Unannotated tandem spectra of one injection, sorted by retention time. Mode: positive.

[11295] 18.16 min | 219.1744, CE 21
peak_mz   Relative
===================
219.1743  1.00
202.0656  0.04
52.9317   0.03
72.9647   0.02
77.0430   0.02

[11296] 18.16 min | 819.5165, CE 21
peak_mz   Relative
===================
188.3609  1.00
198.8528  0.88
91.0922   0.87
90.3430   0.86
523.5470  0.84
86.8394   0.83
93.3435   0.82
226.5020  0.81
160.7222  0.75

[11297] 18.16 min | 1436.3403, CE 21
peak_mz   Relative
===================
1408.4362 1.00
170.4175  0.70
945.1443  0.66
492.0583  0.62
167.2214  0.60
367.4865  0.60
261.3470  0.60
188.7655  0.57

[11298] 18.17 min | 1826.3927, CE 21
peak_mz   Relative
===================
834.5727  1.00
1704.6337 1.00
230.8361  0.90
607.0054  0.89
186.2952  0.88
197.5401  0.88
380.9813  0.87
413.4622  0.86
192.4785  0.84
279.7485  0.78
249.4421  0.76
271.4178  0.74
367.5930  0.74

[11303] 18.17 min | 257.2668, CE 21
peak_mz   Relative
===================
257.2669  1.00
195.0124  0.03
196.0051  0.01
91.0936   0.01
61.0261   0.01
96.1071   0.01

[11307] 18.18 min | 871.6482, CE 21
peak_mz   Relative
===================
209.2008  1.00
113.8921  0.17
92.9099   0.16
543.7678  0.15
543.3646  0.15
128.0914  0.13
187.9047  0.13

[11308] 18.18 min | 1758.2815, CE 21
peak_mz   Relative
===================
1427.2838 1.00
450.9211  0.84
301.8399  0.82
206.9061  0.78

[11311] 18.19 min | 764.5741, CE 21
peak_mz   Relative
===================
102.1277  1.00
764.5739  0.34

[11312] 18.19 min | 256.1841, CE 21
peak_mz   Relative
===================
256.1840  1.00
194.0092  0.04
125.1074  0.01

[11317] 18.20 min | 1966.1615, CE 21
peak_mz   Relative
===================
1089.6267 1.00
315.6071  0.96
361.3358  0.92
213.4582  0.91
335.0027  0.87
194.0028  0.80

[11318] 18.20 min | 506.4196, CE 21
peak_mz   Relative
===================
102.1279  1.00
62.0037   0.66
209.2021  0.65
58.9639   0.61
160.1379  0.61
140.0663  0.59
55.9413   0.51
149.8922  0.49

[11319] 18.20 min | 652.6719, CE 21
peak_mz   Relative
===================
88.1120   1.00
652.6747  0.30
565.5666  0.15
593.6016  0.08
280.9557  0.06
83.9398   0.06
443.1537  0.06
90.0778   0.06
425.3813  0.06
384.4693  0.05
380.3961  0.05

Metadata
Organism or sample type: Homo sapiens; human cytomegalovirus
Mass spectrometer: Thermo Orbitrap Exploris 240
Preparation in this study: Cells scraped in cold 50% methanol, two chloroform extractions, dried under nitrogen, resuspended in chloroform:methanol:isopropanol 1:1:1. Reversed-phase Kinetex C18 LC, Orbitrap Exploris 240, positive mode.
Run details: treatment: HCMV infection with vehicle (water); time: 72 hours post infection; material: cultured primary fibroblast cells; method: positive mode, reversed phase C18; strain: primary human foreskin fibroblasts (HFF)
Title: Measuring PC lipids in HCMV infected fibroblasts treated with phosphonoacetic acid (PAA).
